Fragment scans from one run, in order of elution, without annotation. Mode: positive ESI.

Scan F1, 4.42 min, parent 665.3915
m/z 127.0747/9.5,130.0818/12.8,137.0961/10.3,214.1537/8.8,215.1307/9.5,232.9361/12.1,243.1603/16.5,259.1714/12.5,260.1642/9.5,278.0941/10.6,296.1503/8.8,297.1377/12.1,303.1847/9.5,305.0298/8.8,311.1862/9.9,318.9853/12.5,331.2105/9.2,374.3564/11.7,387.6945/15.0,388.7253/10.3,412.2451/14.3,423.1414/10.6,435.2614/9.5,443.1041/9.5,464.1739/9.9,493.3192/10.3,502.9275/12.8,511.6668/11.0,526.3383/12.5,530.5825/10.6,568.8029/9.5,662.3657/41.7,662.6545/9.2,662.8865/48.7,663.3871/10.6,665.3894/100.0.

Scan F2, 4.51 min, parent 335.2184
m/z 95.0829/8.0,101.0533/9.4,161.1357/7.5,163.1114/7.5,166.0741/10.2,172.0964/5.3,204.0877/8.0,217.0005/4.8,218.8689/6.1,221.0750/8.3,228.1946/5.9,235.1060/6.1,237.1646/6.4,244.9604/7.2,255.1358/5.3,263.0623/6.1,271.0812/5.1,277.1255/9.1,280.1523/5.1,281.0649/5.3,285.1729/5.3,287.1969/5.9,288.1913/7.2,298.1783/5.6,307.1512/4.5,311.2021/7.8,317.2131/16.8,318.6739/5.1,319.9930/5.9,324.9663/7.8,333.1564/5.1,333.2065/16.6,333.2471/5.9,335.2227/100.0.

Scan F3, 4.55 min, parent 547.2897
m/z 166.0929/7.8,169.1159/11.8,177.0343/7.0,191.0701/7.0,216.1346/7.0,219.1359/7.8,235.9832/7.6,266.9420/6.2,279.1545/8.7,293.1891/8.4,305.1707/7.3,324.1527/6.7,331.2482/8.4,352.9440/6.2,357.1381/6.7,362.1350/8.1,375.1814/7.6,379.7109/8.7,401.0095/8.1,418.9599/7.0,425.1194/7.6,433.2637/8.4,442.0819/9.0,472.9980/8.4,484.0703/9.2,486.0383/6.4,489.2202/6.4,493.9978/10.4,501.2628/9.8,506.1988/7.6,527.3042/13.7,544.2753/17.1,545.3276/24.9,547.2916/100.0.

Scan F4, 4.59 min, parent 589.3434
m/z 90.0629/48.2,109.1016/50.0,121.0734/62.5,142.0739/46.4,167.1105/62.5,189.1125/42.8,215.1289/100.0,224.9631/51.8,225.1237/53.6,243.0578/69.6,246.1842/46.4,249.1499/48.2,264.8890/41.1,277.1583/44.7,304.0027/41.1,321.2349/44.7,341.1967/44.7,347.1824/50.0,371.2250/46.4,381.0432/44.7,409.7490/42.8,417.2130/46.4,433.2505/44.7,443.1076/71.4,460.0113/50.0,475.7909/42.8,486.2588/60.7,493.0791/50.0,496.1548/42.8,536.6081/46.4,537.2838/51.8,569.3353/48.2,585.8327/46.4,586.0543/50.0,586.3708/51.8,587.3430/87.5.

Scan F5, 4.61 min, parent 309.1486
m/z 107.0532/7.4,111.0451/7.4,121.0995/9.1,133.0626/10.7,137.0608/8.4,139.1081/8.1,145.0936/14.1,146.0367/8.7,161.0607/10.1,163.0565/8.4,163.0731/8.7,164.0746/9.1,166.1287/9.4,169.0508/9.1,175.0835/8.1,178.0762/12.8,185.0966/15.1,207.0830/8.7,219.2540/8.4,221.0626/7.7,225.0622/9.7,227.0705/9.1,232.0239/9.1,235.0759/11.1,236.0855/14.1,240.1261/7.7,243.0837/11.1,249.1201/14.1,264.0386/7.7,267.0952/9.1,275.1949/9.7,276.1151/8.4,277.1304/11.4,289.1735/7.7,301.9401/9.1,309.1519/100.0.

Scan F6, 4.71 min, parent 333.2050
m/z 93.0701/5.2,99.0381/6.8,113.0988/9.2,134.9994/7.7,138.0490/8.3,139.1055/9.5,150.0623/7.1,151.1154/5.8,173.1336/10.7,174.0515/7.7,176.0803/4.9,191.0401/8.3,211.0692/6.4,240.0208/7.7,260.0898/5.8,266.9112/8.3,273.1038/5.8,275.0613/7.4,304.0236/6.4,314.0099/10.4,315.0773/8.9,315.1898/9.8,317.2499/7.1,331.2019/15.6,333.2090/100.0.

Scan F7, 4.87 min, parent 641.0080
m/z 85.0644/22.8,171.1456/21.9,213.1061/20.3,215.1256/26.8,227.1289/25.2,231.1177/26.0,241.0961/19.5,245.1442/21.1,263.0770/30.1,267.9363/19.5,276.1985/21.1,304.0840/25.2,331.1422/24.4,333.1390/30.1,338.1598/20.3,351.2376/24.4,379.1022/23.6,451.0964/20.3,479.2047/21.1,482.5045/21.1,503.3809/21.1,531.1205/21.1,548.6713/24.4,564.0083/20.3,571.2964/21.1,578.8345/19.5,599.9869/29.3,602.0244/27.6,604.3010/21.1,608.0880/26.0,623.3415/33.3,630.9016/28.5,638.3528/43.9,638.8594/44.7,639.3688/71.5,641.0019/100.0.

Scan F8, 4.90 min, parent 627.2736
m/z 89.0574/6.9,113.0997/6.0,133.0914/5.6,151.1453/5.6,161.1424/11.3,167.0323/5.4,193.0755/6.1,206.0618/5.2,228.9617/6.3,243.9525/5.4,247.9273/9.7,260.0751/5.6,263.0825/9.7,290.9310/8.9,308.2167/7.1,331.9583/10.7,388.3642/6.0,401.9502/6.0,437.1361/6.1,440.1728/5.8,448.2886/6.5,457.1722/5.6,457.9989/12.3,459.9939/5.8,470.1877/5.0,471.2072/6.0,506.1268/6.0,542.0231/8.1,543.0127/5.6,564.2319/5.0,623.0366/13.5,623.9497/7.5,624.0294/100.0,625.0380/13.7,625.3498/7.3,627.2684/17.5.

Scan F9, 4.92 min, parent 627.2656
m/z 125.9901/4.7,145.0979/4.2,160.9237/5.3,180.0751/6.7,189.1294/5.1,197.1205/9.5,206.9665/4.7,241.0415/5.1,245.0638/7.2,245.9475/4.2,247.9256/8.5,265.1211/4.7,289.0959/4.2,333.9584/6.7,352.9694/4.5,380.8477/4.0,394.9740/7.4,395.9773/12.7,401.9401/4.7,413.9607/5.1,414.9751/4.0,434.9750/5.0,435.2191/4.7,439.1543/5.9,440.1477/4.3,451.0922/5.3,460.9973/4.5,475.1053/4.5,535.5938/5.3,542.0154/12.2,560.0205/9.1,623.0415/9.3,624.0316/100.0,625.0382/18.3,625.2731/7.2,625.3408/4.7.

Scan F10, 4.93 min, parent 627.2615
m/z 167.1058/6.0,193.9849/5.8,209.0774/6.0,229.0737/7.8,229.1518/5.8,245.1388/6.0,254.9184/6.0,257.9796/6.7,291.9278/8.9,323.2684/8.9,330.9562/7.6,331.9594/17.1,337.2356/7.1,350.9574/6.0,353.1628/6.3,354.9500/8.9,365.0691/6.3,429.0013/7.3,455.2672/7.3,456.0114/6.3,457.1724/8.6,458.1642/6.9,475.9860/9.9,477.6916/6.9,497.0153/7.1,502.0815/7.8,560.0074/15.1,600.0992/6.7,604.3303/6.3,623.0384/19.2,623.9570/12.3,624.0286/100.0,624.3483/6.3,624.8353/6.0,625.0390/29.2,627.2701/14.7.

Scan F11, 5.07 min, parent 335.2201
m/z 125.0945/3.4,178.1306/3.4,224.2225/4.9,255.0278/3.4,257.0332/2.7,260.0274/2.7,297.1925/3.8,304.1093/3.4,308.2421/3.4,317.2109/4.7,328.1577/4.4,333.1973/7.8,335.2210/100.0.

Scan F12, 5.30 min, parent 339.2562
m/z 89.0590/62.5,105.0279/100.0,107.0857/60.4,147.0792/60.4,157.0463/47.9,182.0667/50.0,183.1094/64.6,188.1042/56.3,192.8465/45.9,219.0537/39.6,220.0381/54.2,239.0414/33.3,277.2106/33.3,280.1757/45.9,285.2185/33.3,300.1285/35.4,332.2228/64.6,337.0745/87.5,337.1064/39.6,337.1789/45.9,337.2114/64.6.

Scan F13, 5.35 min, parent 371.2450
m/z 97.1080/12.2,141.1227/12.6,157.1226/9.7,161.0950/10.8,168.0208/10.4,168.9737/9.0,188.8731/12.2,189.1131/17.6,208.9674/10.1,227.0799/9.4,260.1145/8.6,266.9348/9.0,275.1043/9.0,281.1015/10.8,293.2111/10.8,301.1560/10.1,319.7144/13.0,322.1387/8.6,338.1757/9.4,339.9783/9.7,348.0047/18.3,348.9940/15.1,351.7117/9.7,353.0396/9.4,358.0133/18.0,358.1746/11.5,368.7075/10.4,369.0178/17.6,369.2115/10.8,371.2447/100.0.

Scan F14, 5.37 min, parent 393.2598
m/z 85.0965/9.1,149.0103/6.5,171.0349/5.8,205.9265/8.4,213.9749/6.5,218.0804/12.7,243.9355/7.8,249.0683/10.7,255.9646/6.8,263.1290/5.8,279.0834/9.4,284.1863/9.4,303.9308/5.5,308.1404/10.7,310.1139/5.8,314.9002/8.4,324.1730/5.8,335.1354/8.1,344.1081/6.8,349.9979/9.7,353.1595/6.8,359.2860/6.2,371.1124/5.5,372.0034/8.1,386.1922/5.2,391.1017/5.8,391.2255/9.4,393.2640/100.0.

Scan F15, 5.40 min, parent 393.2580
m/z 76.9985/5.1,90.0612/5.8,104.0130/4.6,143.0393/7.9,149.0154/5.6,163.1106/5.1,182.0676/5.6,215.1461/5.8,229.1605/6.1,230.0439/8.4,231.0961/5.6,233.1387/8.4,244.0088/4.6,244.8248/5.6,245.8501/6.9,249.0804/6.9,255.0155/5.1,276.9886/8.1,287.1884/4.8,315.3206/5.6,328.0135/8.6,331.2772/7.4,333.1300/6.1,342.1655/8.6,345.1930/5.1,349.1992/5.1,351.1568/9.9,353.1654/5.6,355.2088/5.6,364.2049/4.6,374.3357/6.3,390.2765/4.6,391.1667/4.6,391.2117/5.1,391.3848/5.3,393.2628/100.0.

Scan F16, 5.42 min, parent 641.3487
m/z 85.0623/55.8,91.0547/59.6,129.0518/40.4,143.1070/48.1,145.1041/73.1,181.0676/40.4,182.1131/55.8,183.0701/38.5,187.1422/65.4,207.1154/46.2,225.0669/55.8,227.1254/59.6,228.1243/38.5,299.1436/44.2,332.1664/40.4,334.1451/63.5,397.3048/38.5,401.2490/42.3,417.2601/59.6,421.1577/44.2,429.1920/57.7,441.0107/40.4,453.2696/46.2,465.1639/53.8,473.2297/48.1,481.2887/61.5,539.7633/53.8,553.0277/48.1,602.0079/100.0,603.1537/63.5,606.4097/42.3,615.3864/44.2,623.3517/51.9,634.3363/44.2,637.3116/42.3,639.3839/46.2.

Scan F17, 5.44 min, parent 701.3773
m/z 109.0955/5.2,193.1171/5.4,228.1317/4.7,253.0493/9.0,256.1874/4.5,299.0420/4.5,345.2227/7.0,365.0624/6.5,373.2229/5.2,381.2816/4.5,384.4448/4.9,399.1732/4.7,454.5139/5.6,455.1463/5.6,457.0343/5.4,471.3001/8.5,480.0093/4.7,499.9918/6.7,508.2759/4.5,517.3162/5.4,521.6166/5.4,539.3203/11.4,583.3992/4.5,610.5386/9.0,618.9328/5.4,639.3694/4.9,642.2377/4.7,644.0106/27.3,644.3298/5.8,683.4413/5.8,697.3552/5.2,698.4022/11.4,698.4493/5.8,698.9294/11.2,699.3622/7.2,701.3773/100.0.

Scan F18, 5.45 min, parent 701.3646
m/z 112.0035/6.4,113.0954/5.5,141.1029/6.1,145.0266/5.5,151.1119/6.6,152.0771/6.1,160.1135/5.9,182.9641/5.3,184.9828/4.8,207.0545/5.0,243.1660/6.8,248.9960/5.3,257.0793/5.5,258.1486/7.2,258.8815/5.7,272.0291/5.5,284.1744/5.3,367.2426/5.3,395.2709/6.4,515.7726/5.3,519.9969/5.0,532.3373/5.7,539.3256/7.2,601.0413/7.2,604.5803/5.9,624.7330/5.9,627.0358/5.0,635.9026/8.3,637.1006/9.0,644.0124/47.1,651.0663/5.3,697.8915/7.0,698.3888/14.5,698.5320/7.5,699.4099/16.4,701.3721/100.0.

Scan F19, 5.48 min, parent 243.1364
m/z 99.0841/7.7,136.9313/6.4,162.1286/7.7,168.9838/7.7,181.1146/7.0,223.1247/17.1,232.0804/8.1,243.1360/100.0.

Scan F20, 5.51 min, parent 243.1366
m/z 83.0189/6.1,99.0730/7.2,147.9618/9.0,149.0168/8.4,161.0883/7.2,201.0620/4.6,219.0146/10.1,225.1645/7.5,226.1683/6.4,233.0070/6.4,243.1376/100.0.

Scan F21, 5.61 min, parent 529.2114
m/z 81.0705/3.8,93.0688/3.2,118.0675/2.6,147.0758/2.6,152.0976/2.7,153.0698/3.4,193.1585/2.8,210.9771/2.7,217.1373/2.6,237.1522/3.2,238.1200/5.9,243.9628/3.8,252.8745/2.9,260.1123/2.9,281.0337/2.8,292.0930/38.9,293.1035/3.4,297.2135/2.7,302.3782/5.6,316.8724/2.9,356.1337/2.7,371.1859/3.3,463.1108/3.4,478.9933/2.7,492.0477/3.1,499.2567/4.2,504.0295/2.9,509.0619/2.7,509.3541/2.7,511.5409/3.8,513.3477/4.1,523.6514/3.2,526.7961/5.1,527.2061/5.2,527.2872/2.7,529.2149/100.0.

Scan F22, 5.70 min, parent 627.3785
m/z 133.0121/5.9,147.0771/6.6,167.9400/9.4,199.1012/6.8,209.1392/7.8,213.1549/6.4,214.9278/5.2,225.1384/5.6,227.1268/6.4,230.9115/5.9,240.9251/5.4,245.9411/8.9,249.9078/5.9,252.9211/8.7,274.9319/5.4,290.9254/5.2,310.9476/5.4,311.9462/5.9,315.2219/8.0,372.2044/6.8,480.3975/6.4,510.4885/5.2,528.5854/5.2,532.3312/5.2,542.0078/7.3,560.0946/5.4,602.0142/5.2,608.7047/6.6,623.0282/19.1,623.8517/6.8,624.0340/100.0,624.3762/5.9,625.0268/6.8,625.3268/8.7,625.3818/5.9,627.3813/34.1.

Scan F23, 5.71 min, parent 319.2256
m/z 164.0454/4.9,199.1521/4.4,257.0370/6.9,268.1413/9.5,277.0930/5.3,277.1265/5.8,279.1166/4.6,297.6724/5.1,301.2238/8.3,302.2117/10.9,307.1581/3.7,317.1281/3.9,319.2263/100.0.

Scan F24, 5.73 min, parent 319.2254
m/z 151.0346/8.3,158.9300/4.2,203.0437/4.2,236.0979/4.8,258.1592/5.3,270.0359/3.9,271.1974/5.1,283.8559/6.5,284.2332/4.4,284.7987/3.7,289.6884/5.5,295.1153/4.8,301.2069/24.9,302.2233/9.0,303.1888/4.8,319.2257/100.0.

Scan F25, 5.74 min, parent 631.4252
m/z 107.0834/5.5,257.0211/7.6,277.2146/5.2,279.1365/6.5,283.1281/4.6,315.1674/6.3,317.1689/17.2,318.1880/8.4,321.1706/5.2,335.1901/100.0,336.1952/17.2,337.2509/7.6,343.8134/5.2,344.0946/4.6,353.2024/49.3,354.2004/9.6,360.1895/5.2,395.2116/5.5,434.0186/6.1,476.2574/4.8,477.2245/6.1,481.2685/5.7,531.2491/4.8,568.0255/5.0,579.2993/5.0,595.4150/7.6,596.4159/9.2,602.6938/6.7,613.4107/18.9,614.4087/5.2,623.8315/4.8,627.8813/8.6,628.3968/10.5,628.8959/5.7,629.3619/13.0,631.4238/23.7.

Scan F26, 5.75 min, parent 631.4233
m/z 187.1572/9.2,306.0852/6.6,317.1827/27.0,323.2551/5.6,335.1892/100.0,336.1922/13.9,336.8270/6.1,338.1888/6.3,353.2016/81.0,354.2147/7.7,361.1875/8.0,371.2048/17.4,398.7445/6.8,423.0491/5.6,436.2441/5.6,457.3364/5.6,459.6905/6.3,483.1595/8.2,485.1075/6.3,574.7390/6.3,577.0685/6.1,578.2670/6.1,579.6772/7.0,585.0156/9.2,595.4070/32.9,596.4106/15.0,597.4066/7.5,601.3515/8.5,611.3908/6.1,613.4193/43.7,613.8934/6.3,614.4324/18.3,627.8831/12.4,628.3940/21.8,629.3900/11.0,631.4245/21.1.

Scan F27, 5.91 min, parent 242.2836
m/z 174.1013/16.1,178.9966/5.9,185.0569/8.6,194.9853/5.3,205.1182/7.2,211.0542/9.2,212.9419/7.2,222.1198/13.2,234.0333/8.9,242.2864/100.0.

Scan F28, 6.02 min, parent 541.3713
m/z 89.0603/10.8,127.0718/6.8,130.9202/9.1,173.0999/11.5,193.1207/9.5,207.1929/8.4,231.1028/7.1,263.2024/6.4,277.0935/6.4,277.2147/7.1,285.1387/14.9,289.1356/6.4,293.1740/7.8,297.2429/9.8,304.3218/10.5,341.2343/6.4,344.2863/7.8,375.1985/8.4,399.4808/9.1,402.1961/7.4,404.2493/12.5,411.2221/7.4,430.1313/7.8,479.5617/7.1,481.3497/7.4,488.7267/10.1,495.0343/9.8,515.2177/8.8,520.4182/7.1,525.4027/7.4,530.2104/11.2,538.2797/7.4,538.3146/7.8,538.8329/22.6,539.3034/9.1,541.3666/100.0.

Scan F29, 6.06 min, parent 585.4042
m/z 89.0548/5.3,142.9402/6.1,165.0773/5.0,175.0594/4.4,190.0764/3.7,207.0544/5.3,219.1147/3.7,280.9460/4.1,289.0940/3.3,305.2341/5.2,311.9515/5.2,320.1178/4.1,331.9535/3.5,333.2801/4.1,351.1887/3.5,357.9508/5.9,366.1577/3.9,381.2564/6.4,382.2146/6.4,399.0143/3.3,401.1483/5.7,405.4317/5.0,481.9923/3.9,492.9219/4.2,529.3765/3.7,541.7285/3.7,543.3257/4.4,558.0291/8.5,558.2202/3.9,561.2665/6.3,564.2603/6.3,567.3788/4.6,570.4401/3.7,582.3275/6.4,583.3433/10.1,585.3965/100.0.

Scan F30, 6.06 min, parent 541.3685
m/z 99.0466/8.3,104.0962/8.6,117.0491/6.7,167.1086/5.2,177.1636/5.2,184.0750/7.6,201.1149/11.6,211.9927/10.1,213.0938/8.9,216.9253/6.1,223.1385/6.1,227.1204/5.5,229.0733/6.1,244.9975/8.0,247.0812/7.0,256.1189/5.8,262.2220/12.2,295.2613/7.0,301.0971/8.0,317.2042/6.7,382.9716/5.8,403.1655/8.0,427.2190/7.6,435.1998/6.1,470.1780/9.5,484.2782/5.5,485.2912/10.4,496.1533/7.6,498.4647/6.4,504.8149/6.7,515.1118/6.7,520.9988/5.8,530.3306/5.8,539.3250/6.1,539.3609/19.3,541.3757/100.0.

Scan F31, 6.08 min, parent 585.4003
m/z 86.0645/3.9,105.0421/4.7,172.0313/5.6,224.9736/5.6,234.9469/4.5,245.0600/5.2,263.0811/6.0,264.0943/5.6,266.9958/4.9,269.7955/4.5,281.0205/5.2,286.2085/4.3,300.0482/4.1,302.0612/4.9,323.2350/5.0,323.9617/3.7,331.2445/3.9,356.0195/3.9,356.9430/4.9,371.2488/4.5,383.2384/4.3,406.9040/3.7,425.2474/3.9,429.1440/4.7,434.7431/4.5,447.0452/4.5,468.0876/9.7,481.2349/4.7,487.7502/5.4,527.3005/5.0,558.0189/4.1,582.8755/8.9,583.3485/8.5,583.3893/10.1,583.7686/3.9,585.3959/100.0.

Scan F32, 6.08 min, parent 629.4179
m/z 81.0681/8.9,131.0852/7.3,162.9775/7.3,175.9911/9.2,177.1158/8.3,201.1194/16.2,201.1595/10.5,211.1702/7.6,222.1235/7.6,231.0066/6.3,239.0381/7.3,280.9885/7.6,289.9421/8.6,340.0408/8.6,341.3111/7.3,348.0406/9.8,386.1808/8.9,402.2457/6.3,437.1822/8.6,452.9539/8.3,463.3384/11.7,512.0203/7.0,513.3382/9.8,534.8114/9.8,535.1270/6.7,554.3111/10.2,568.3785/7.3,569.2034/7.6,597.3461/7.6,614.8986/9.5,626.3618/12.1,626.5135/18.1,627.3538/10.8,627.4001/7.6,627.5184/9.5,629.4255/100.0.

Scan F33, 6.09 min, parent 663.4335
m/z 133.0772/6.5,143.1029/7.5,184.0772/6.8,209.0487/9.1,223.1344/16.6,224.1317/6.5,231.1409/7.8,238.0662/7.5,254.1755/7.2,292.9716/8.8,294.2281/7.5,305.1355/8.8,307.1063/6.8,365.2104/5.5,385.1803/10.4,389.1157/6.2,399.3145/7.2,409.1097/10.7,441.1304/6.2,457.9901/9.1,479.1877/6.8,520.7112/5.9,524.7653/5.5,549.1070/6.2,569.1617/6.5,583.2728/6.8,618.6649/12.7,622.0242/5.5,624.3469/8.5,627.3916/5.5,655.1096/6.8,659.0385/7.5,660.3732/9.4,660.4278/11.1,661.3871/15.3,663.4251/100.0.

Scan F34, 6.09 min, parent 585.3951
m/z 133.0933/13.9,175.0671/5.5,184.8839/6.6,233.1118/4.2,259.1509/8.9,283.1767/5.0,284.9395/5.8,284.9897/4.5,286.9245/5.8,287.9538/5.5,291.2656/4.5,306.0662/5.2,307.2648/5.5,312.1545/13.9,313.2184/5.8,324.0582/5.5,335.1739/4.5,341.2162/6.0,343.0209/5.0,349.9669/5.5,411.2785/5.8,413.9888/5.5,437.2273/4.7,443.2065/4.2,464.2617/5.2,482.9376/6.3,493.0047/5.0,503.3399/4.2,546.9348/6.0,556.8990/4.2,558.0179/13.1,559.0104/4.7,566.3041/4.7,577.3472/6.3,582.8438/4.7,585.3948/100.0.

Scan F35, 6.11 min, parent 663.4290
m/z 109.0387/8.5,121.0606/5.3,123.0943/9.5,141.0310/12.4,168.1091/7.4,177.0060/5.6,178.0947/5.8,185.0517/6.3,205.1248/5.8,213.0086/6.1,217.0237/7.9,245.1530/6.3,253.1750/7.1,291.0568/5.6,410.8314/6.6,454.2574/6.1,483.9369/6.1,495.4984/7.9,502.0957/7.1,516.2291/5.6,531.1047/5.8,535.1398/7.9,542.0331/5.8,546.4515/7.1,558.1020/6.1,561.6320/5.8,602.0154/6.3,602.4675/8.2,604.3199/6.1,610.1450/5.8,640.2015/6.9,652.6480/7.9,660.3839/10.6,661.3534/6.6,661.3947/11.4,663.4211/100.0.

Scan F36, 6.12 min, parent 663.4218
m/z 123.0460/9.9,127.1099/6.8,133.0819/8.6,154.1375/11.7,167.1075/5.9,171.0797/6.2,229.2190/11.4,243.0675/7.7,286.9993/7.4,297.1938/6.8,313.0755/11.4,318.1873/7.4,350.2011/9.9,363.0388/8.6,367.1701/7.7,387.1197/7.4,389.2693/8.3,398.1898/8.0,417.2123/7.7,437.9111/6.8,464.2581/6.2,475.3199/6.2,513.2617/7.7,515.1422/6.2,517.3234/6.2,576.2316/7.7,582.0221/9.3,615.0936/6.8,622.0266/7.1,622.1011/6.2,640.9966/20.1,643.4655/7.7,657.3895/6.2,660.9165/6.5,661.3883/12.0,663.4301/100.0.

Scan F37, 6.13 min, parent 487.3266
m/z 85.1007/5.0,95.0876/4.0,151.1495/4.8,154.9343/4.8,157.0935/4.8,168.0367/8.0,189.1090/4.2,204.9732/4.2,220.1997/4.4,243.0251/6.2,258.9980/6.4,293.0799/5.6,309.1025/4.2,314.2346/4.4,319.2594/4.8,325.2728/4.4,334.1416/3.8,343.9821/4.2,345.0068/6.8,349.1292/4.4,378.9378/4.8,397.1363/4.0,398.2007/4.2,413.3380/3.8,430.3068/6.8,430.9511/6.6,437.5313/5.0,445.9181/4.0,452.2275/4.2,457.7780/7.6,469.2899/4.8,484.3170/4.6,485.2686/4.4,485.3271/10.6,485.7956/10.0,487.3260/100.0.

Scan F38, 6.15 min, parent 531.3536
m/z 99.0451/2.7,122.0800/3.3,126.1006/2.9,144.0735/3.6,187.0885/3.0,189.1052/2.8,191.1721/3.0,252.8879/3.0,285.0993/3.8,299.1443/3.0,303.2292/4.0,305.1541/2.9,325.1070/2.9,345.2954/3.0,351.9159/3.4,352.1632/2.8,362.7139/2.8,371.2448/8.1,387.2440/4.0,441.7886/2.9,446.0183/3.4,474.7733/2.9,475.0576/3.1,483.0717/3.9,490.3012/3.3,499.8398/3.3,505.9962/2.8,506.8775/3.0,513.3359/13.1,521.2639/5.1,522.8623/3.6,528.2819/2.9,529.2612/6.0,529.3213/8.3,529.8163/3.5,531.3504/100.0.

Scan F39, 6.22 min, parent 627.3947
m/z 157.0967/6.2,159.1032/6.0,186.9671/7.5,196.1740/6.0,204.9764/6.0,217.8988/7.7,245.9800/6.2,252.2336/6.2,253.1206/6.0,265.1785/7.2,265.9510/8.2,280.2348/7.2,287.9681/6.7,299.0428/13.2,319.2190/7.0,323.2580/8.2,331.0516/6.0,344.2645/6.0,367.9828/6.2,393.9852/6.7,419.9687/7.2,432.3051/7.0,447.2034/6.0,455.2217/6.2,465.1902/7.0,522.0059/6.2,532.8451/6.7,598.5460/7.7,603.9925/7.2,622.0304/8.2,623.0303/12.4,624.0303/100.0,624.3756/7.7,624.9175/9.7,625.0487/17.4,625.3681/7.2.

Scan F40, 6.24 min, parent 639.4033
m/z 93.0709/6.8,117.9964/5.2,129.0949/5.2,164.1139/5.4,187.1391/5.9,191.1079/6.6,226.1795/6.4,252.2464/5.9,289.1614/6.6,311.2657/5.6,323.2409/5.2,327.1984/7.1,332.0656/6.6,367.2715/6.4,389.1918/5.2,400.1278/6.6,441.3472/5.6,464.0033/5.2,473.0492/6.4,504.2953/5.2,510.7196/7.8,516.2808/7.5,524.4462/5.6,543.1174/5.2,553.3036/5.6,553.4676/6.1,563.0376/5.6,571.8010/7.1,580.9684/8.0,602.0153/7.1,605.3666/6.4,619.4498/6.8,621.4683/6.4,623.5637/5.9,637.4442/6.4,639.4075/100.0.
